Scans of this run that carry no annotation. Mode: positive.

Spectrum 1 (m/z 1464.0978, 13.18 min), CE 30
184.0738 999
186.0090 122
226.9078 121
369.1413 133
372.2943 128
726.4214 150
799.7833 146
1025.6503 176

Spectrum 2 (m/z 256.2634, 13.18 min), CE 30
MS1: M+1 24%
113.4157 192
132.2661 190
256.2619 999

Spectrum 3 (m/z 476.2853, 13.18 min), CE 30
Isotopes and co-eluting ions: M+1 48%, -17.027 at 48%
61.6826 858
73.4639 957
73.8466 999
123.9901 939

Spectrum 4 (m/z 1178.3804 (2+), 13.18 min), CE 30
184.0734 999
184.7392 106
184.9423 81
191.8555 94
365.9173 83
504.3429 114
625.5103 98
626.5201 92
750.5239 87
786.6005 103
808.5793 118
984.1094 86
1489.5547 88
1913.0785 88

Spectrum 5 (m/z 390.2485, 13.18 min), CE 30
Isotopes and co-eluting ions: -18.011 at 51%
55.9474 166
58.9039 175
64.0456 182
80.8876 184
130.0233 192
149.0230 999

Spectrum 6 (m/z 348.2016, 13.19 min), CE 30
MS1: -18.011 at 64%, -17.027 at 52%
63.9202 892
67.0548 971
202.1660 864
280.9609 945
307.7444 999

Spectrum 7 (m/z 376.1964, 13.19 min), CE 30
113.0798 951
179.0422 945
179.9836 923
328.8198 999
363.7383 995

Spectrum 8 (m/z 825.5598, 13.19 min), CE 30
184.0731 999
185.0767 96

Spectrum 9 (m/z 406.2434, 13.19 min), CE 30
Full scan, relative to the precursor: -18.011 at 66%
52.0232 999
119.8944 917
137.9621 861
138.1796 981
145.0099 932

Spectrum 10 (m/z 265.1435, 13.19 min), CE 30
57.6618 953
59.7981 999
73.9533 822
102.5155 878

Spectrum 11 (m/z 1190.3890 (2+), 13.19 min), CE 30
169.3328 53
184.0730 999
185.0752 66
242.0900 56
504.3461 150
603.5386 85
625.5166 126
626.5279 101
749.5156 210
786.6025 172
808.5851 365
809.5819 96
1552.7919 62

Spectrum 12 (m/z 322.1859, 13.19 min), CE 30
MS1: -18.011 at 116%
76.0813 887
92.8871 881
94.0114 836
101.8906 811
111.9394 804
118.0749 860
138.1546 883
180.9039 956
200.1552 930
202.2376 927
248.8538 935
255.2628 834
299.9268 999
309.1375 842

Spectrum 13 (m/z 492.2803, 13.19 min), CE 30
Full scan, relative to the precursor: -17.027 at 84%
71.9737 862
87.0984 999
113.0099 975
136.1652 859
240.0140 984
434.1118 938

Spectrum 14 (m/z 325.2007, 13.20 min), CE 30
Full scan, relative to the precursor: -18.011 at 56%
52.5279 862
62.5535 938
75.5918 931
195.8473 999
285.1569 888

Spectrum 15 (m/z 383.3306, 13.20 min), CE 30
56.5615 280
70.8217 206
74.5926 223
82.5695 283
83.2836 226
85.5706 234
134.5984 260
154.1148 203
284.4054 222
383.3300 999

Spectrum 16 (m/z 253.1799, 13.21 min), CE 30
54.9536 995
97.0322 999
110.9759 883
195.1000 883

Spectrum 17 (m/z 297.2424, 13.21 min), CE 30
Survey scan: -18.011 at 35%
54.4617 999
74.5909 869
125.0253 893
204.1302 912

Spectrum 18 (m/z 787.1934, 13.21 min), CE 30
184.0733 999
185.0765 42

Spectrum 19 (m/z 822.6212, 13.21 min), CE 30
184.0732 999

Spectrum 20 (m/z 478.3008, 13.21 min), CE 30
58.0981 903
79.5169 840
87.1972 816
88.1121 999
101.9484 932
178.9739 807

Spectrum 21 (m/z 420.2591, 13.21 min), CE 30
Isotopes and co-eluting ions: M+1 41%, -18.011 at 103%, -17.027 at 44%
56.3805 788
67.1837 825
195.6817 999

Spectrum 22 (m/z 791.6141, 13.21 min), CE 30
113.8674 79
184.0730 999
185.0771 323
186.0779 504
187.0812 102
331.3121 93
353.2737 73
553.1481 85
653.5471 80

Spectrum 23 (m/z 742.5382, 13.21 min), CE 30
299.1346 204
341.3055 236
591.3934 219
601.5212 999

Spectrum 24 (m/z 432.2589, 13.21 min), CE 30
55.6488 947
78.2539 999
86.3216 882
88.1117 900
164.6020 719

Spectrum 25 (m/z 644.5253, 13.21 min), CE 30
89.0598 999
109.8824 331
133.0861 329
417.8546 395

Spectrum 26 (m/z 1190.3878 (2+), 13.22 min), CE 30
184.0727 999
570.8196 142
626.5325 193
808.5903 210
809.5712 155

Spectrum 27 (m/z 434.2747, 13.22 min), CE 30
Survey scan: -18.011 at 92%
54.3619 885
54.4163 879
146.2546 780
292.3374 999

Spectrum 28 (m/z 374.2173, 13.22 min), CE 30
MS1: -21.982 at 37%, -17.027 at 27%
110.6302 999
117.0208 878
122.6242 877
222.4538 909

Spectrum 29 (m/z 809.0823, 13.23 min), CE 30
86.0963 213
146.9816 999
265.2523 42
467.2541 50
603.5346 220
604.5378 92
625.5161 534
626.5197 222
749.5085 264
750.5132 128

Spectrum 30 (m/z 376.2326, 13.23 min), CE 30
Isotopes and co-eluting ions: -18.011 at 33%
61.7538 976
71.6235 914
97.0647 989
113.0597 923
214.8982 999

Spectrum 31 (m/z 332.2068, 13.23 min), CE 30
54.1035 948
59.3055 999
66.9015 936
145.8105 902
182.6342 963
228.3765 858

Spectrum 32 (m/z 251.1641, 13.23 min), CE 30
55.0603 919
65.0560 793
83.9426 762
86.8916 826
114.0279 840
138.8506 869
151.9757 780
155.9860 883
159.9946 769
165.2004 839
170.1903 834
175.1146 796
218.0959 791
221.8031 999

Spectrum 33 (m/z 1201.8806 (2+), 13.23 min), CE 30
263.3422 112
488.0811 122
603.5233 117
625.5190 751
626.5153 287
749.5154 607
750.5106 303
808.5845 999
809.5870 358
1039.9401 117
1250.7593 113
2274.3291 126

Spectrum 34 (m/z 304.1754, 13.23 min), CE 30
60.7177 929
63.5118 978
71.4625 999
121.1655 906

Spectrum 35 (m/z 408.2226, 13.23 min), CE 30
51.3464 931
54.5235 932
59.3372 920
62.1089 881
95.6323 923
106.9001 900
169.2444 999
174.9009 904

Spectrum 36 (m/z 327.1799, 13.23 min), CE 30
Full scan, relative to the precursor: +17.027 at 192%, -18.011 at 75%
63.4953 804
64.1809 956
77.7502 889
79.2318 959
103.0304 937
112.3783 946
137.6131 855
276.4320 999

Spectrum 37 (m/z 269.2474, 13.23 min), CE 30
51.4458 842
58.5663 943
73.2864 999
109.0997 946
115.4803 845
154.3298 961

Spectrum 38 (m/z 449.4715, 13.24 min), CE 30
79.0157 760
88.1121 999
139.1479 881
206.1233 891

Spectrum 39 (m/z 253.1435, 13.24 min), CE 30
56.0908 912
68.3139 915
85.6134 999
91.6017 999

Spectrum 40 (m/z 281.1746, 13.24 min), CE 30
52.4524 990
70.4782 755
76.9671 792
80.0007 971
85.2556 999
89.2116 816
160.8273 860

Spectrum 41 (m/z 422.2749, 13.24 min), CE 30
64.7604 999
126.4101 927
153.6499 912
218.7154 970

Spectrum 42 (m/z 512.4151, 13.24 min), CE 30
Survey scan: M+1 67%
89.0598 999
133.0854 811
161.0490 480
328.6933 498
508.1487 526

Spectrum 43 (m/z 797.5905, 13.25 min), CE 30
86.0962 45
146.9814 43
184.0731 999

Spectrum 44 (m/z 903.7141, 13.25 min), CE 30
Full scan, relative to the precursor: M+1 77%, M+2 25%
184.0731 999
300.0142 90
301.0125 89
504.3449 158
505.3477 60
786.6031 87

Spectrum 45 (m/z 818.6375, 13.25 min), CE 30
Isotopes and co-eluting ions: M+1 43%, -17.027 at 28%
141.1662 52
146.9822 221
184.0732 999
185.0766 131
354.3435 69
381.7775 70
605.5508 109
637.5199 290
637.6390 77
752.8785 84
761.5174 79

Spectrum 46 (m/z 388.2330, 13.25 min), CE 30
51.1942 317
70.8479 330
88.1119 999
101.7652 307
108.1621 291
201.4502 310
329.8153 290

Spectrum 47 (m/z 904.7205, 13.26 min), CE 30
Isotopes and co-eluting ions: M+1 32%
96.0693 49
151.0731 49
184.0731 999
302.0114 130
486.6884 46
504.3462 101
573.1979 52
710.2126 54
786.5906 67
787.6038 120

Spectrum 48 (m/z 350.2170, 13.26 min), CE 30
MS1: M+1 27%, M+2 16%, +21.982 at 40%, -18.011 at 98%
51.0701 913
63.1811 999

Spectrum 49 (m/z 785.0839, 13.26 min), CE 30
86.0963 50
146.9816 62
184.0731 999

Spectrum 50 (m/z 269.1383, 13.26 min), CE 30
62.6588 996
94.7980 839
143.1764 945
152.1962 889
222.6458 999

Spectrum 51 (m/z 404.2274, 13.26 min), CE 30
63.9464 548
73.9325 617
74.9605 682
88.1118 999
120.9605 588
146.8536 637
179.9124 757
184.9834 662

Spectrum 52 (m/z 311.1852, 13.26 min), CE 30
52.1973 995
58.8503 999
154.0981 960

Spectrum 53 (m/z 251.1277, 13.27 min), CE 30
50.1027 922
62.1835 854
120.1929 999
155.1997 915
156.8732 935
248.6954 828

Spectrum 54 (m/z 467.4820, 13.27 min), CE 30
54.6417 999
65.0986 966
69.2091 935
95.6446 976

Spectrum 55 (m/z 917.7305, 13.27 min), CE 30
156.0642 99
156.8630 119
184.0730 999
340.9944 97
387.2862 110
403.3968 107
421.3436 106

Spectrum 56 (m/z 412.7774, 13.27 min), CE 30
254.7158 940
358.7284 999
362.4237 961

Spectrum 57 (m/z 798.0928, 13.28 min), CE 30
184.0733 999

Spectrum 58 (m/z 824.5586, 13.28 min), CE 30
184.0732 999

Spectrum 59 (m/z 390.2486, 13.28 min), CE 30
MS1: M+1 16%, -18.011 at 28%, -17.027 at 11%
57.0695 149
118.0315 116
149.0230 999
153.8465 121
167.0332 128
190.1967 121
235.0296 113

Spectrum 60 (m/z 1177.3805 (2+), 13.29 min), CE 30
184.0733 999
808.5759 135

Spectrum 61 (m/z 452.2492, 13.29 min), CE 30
89.0595 999
101.0036 780
133.0847 871
214.2030 874
429.3723 923

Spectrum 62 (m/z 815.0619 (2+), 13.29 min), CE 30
182.6399 218
184.0741 280
196.0746 164
367.6268 170
504.3440 999
523.2432 201
580.3640 177
820.5807 167
1018.1982 184

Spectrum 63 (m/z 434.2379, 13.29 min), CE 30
83.0842 883
88.1124 939
174.1091 999
266.8092 858

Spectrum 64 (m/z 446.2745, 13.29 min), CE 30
50.6106 604
56.8125 712
62.9099 670
88.1120 999
101.5641 631
151.6229 667
207.6900 719
341.1296 553

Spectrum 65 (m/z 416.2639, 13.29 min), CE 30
75.0155 747
84.3978 662
88.1119 999
88.3405 729
97.1442 698
112.7700 694
141.9079 677
185.3105 834

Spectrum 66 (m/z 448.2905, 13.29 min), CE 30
67.8101 402
88.1120 999
123.4911 326
164.7157 337
174.7698 332

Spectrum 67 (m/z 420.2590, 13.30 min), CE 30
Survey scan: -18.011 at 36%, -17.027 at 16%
94.8708 963
99.0439 999
181.7854 882
222.0877 855

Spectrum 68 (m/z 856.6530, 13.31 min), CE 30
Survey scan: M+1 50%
184.0733 999
225.0366 64
299.0178 70
406.0610 75
493.4880 62
743.8512 68

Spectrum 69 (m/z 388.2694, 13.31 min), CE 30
86.3117 353
88.1119 999
97.0646 338
101.6636 313
108.8256 298
125.3126 340
152.3232 324
161.4972 486

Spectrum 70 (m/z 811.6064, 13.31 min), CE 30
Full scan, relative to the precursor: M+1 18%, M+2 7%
86.0964 52
146.9814 85
184.0731 999
185.0768 121

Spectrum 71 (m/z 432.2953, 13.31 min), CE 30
88.1116 999
270.8766 761
272.7116 655
364.9049 723

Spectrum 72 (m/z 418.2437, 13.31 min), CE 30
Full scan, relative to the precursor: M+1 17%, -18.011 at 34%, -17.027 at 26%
88.1117 999
118.1337 590
355.8567 761

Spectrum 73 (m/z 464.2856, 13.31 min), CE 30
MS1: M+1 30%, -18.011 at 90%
54.9141 970
64.1874 889
87.2914 866
101.7482 925
308.2254 999

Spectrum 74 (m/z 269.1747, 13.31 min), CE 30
51.8342 796
61.8873 865
71.2657 849
76.6703 999

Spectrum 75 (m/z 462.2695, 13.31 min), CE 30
57.4877 972
66.6976 852
88.1114 999
101.7417 956
102.1274 927
131.4147 880
245.4842 785

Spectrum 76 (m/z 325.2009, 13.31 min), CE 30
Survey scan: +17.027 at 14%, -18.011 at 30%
80.2541 848
244.4480 999
245.1840 930

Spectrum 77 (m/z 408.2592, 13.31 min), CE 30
50.8316 900
112.8644 939
210.0039 999
335.3878 869

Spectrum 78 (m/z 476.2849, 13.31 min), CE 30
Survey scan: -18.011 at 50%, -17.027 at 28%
53.3711 981
122.5670 918
148.5124 949
162.5851 968
194.7336 906
215.3701 999
228.5832 882
235.5273 923
243.1190 861

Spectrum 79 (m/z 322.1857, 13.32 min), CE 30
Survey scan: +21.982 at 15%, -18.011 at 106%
50.0134 871
50.3058 815
77.2662 876
115.5143 877
137.0055 999
155.5277 786
170.4395 914
214.3277 789
265.0130 772

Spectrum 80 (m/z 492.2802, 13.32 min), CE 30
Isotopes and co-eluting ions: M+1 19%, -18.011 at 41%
102.1276 857
132.1308 947
263.8148 834
388.1552 999

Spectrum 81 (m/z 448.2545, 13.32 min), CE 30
88.1121 999
88.3551 415
141.4967 388
163.2146 428
208.2894 464

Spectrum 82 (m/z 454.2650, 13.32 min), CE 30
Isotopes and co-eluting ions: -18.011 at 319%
53.7560 867
76.0487 787
289.2581 955
301.1525 999

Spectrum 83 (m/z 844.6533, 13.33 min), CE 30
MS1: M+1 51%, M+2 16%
184.0732 999
786.5978 68

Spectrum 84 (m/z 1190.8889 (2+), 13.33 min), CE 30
184.0730 999
438.6853 97
504.3466 161
584.1244 111
602.5826 134
625.5172 228
722.3711 118
749.5137 188
808.5839 413
884.6237 103

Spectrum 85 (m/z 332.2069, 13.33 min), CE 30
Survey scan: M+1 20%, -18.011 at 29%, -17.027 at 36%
52.8692 863
53.7985 759
56.6601 854
72.1980 884
113.0597 999
135.8083 867
288.7985 936

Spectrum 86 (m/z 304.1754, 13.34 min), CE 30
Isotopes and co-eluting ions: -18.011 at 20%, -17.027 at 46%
51.2916 999
51.4266 857
68.6787 863
76.9136 913
177.3030 983

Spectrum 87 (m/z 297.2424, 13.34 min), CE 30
73.7027 999
93.6769 974

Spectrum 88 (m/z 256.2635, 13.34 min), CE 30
67.9894 180
79.0225 165
159.9201 189
176.0305 154
256.2636 999

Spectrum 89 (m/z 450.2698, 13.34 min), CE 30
57.7547 517
88.1118 999
271.6821 561

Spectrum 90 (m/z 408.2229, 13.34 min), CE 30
52.6901 800
63.6558 776
97.0649 999
103.2541 706
161.7650 749
163.2643 799

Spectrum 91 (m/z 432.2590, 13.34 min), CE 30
53.0744 341
88.1120 999
203.9417 323
370.0376 293

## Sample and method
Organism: Caenorhabditis elegans
MS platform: Thermo Orbitrap ID-X Tribrid
Sample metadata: genotype: osm-8(dr170) ptr-23(dr180) double mutant; material: whole worms (day 1 adults); medium: NGM plates with OP50, 51 mM NaCl; time: day 1 adult; method: positive mode lipidomics, C18; chromatography: Reversed phase; Thermo Accucore Vanquish C18+ UHPLC (100 x 2.1mm, 1.5um)
Project: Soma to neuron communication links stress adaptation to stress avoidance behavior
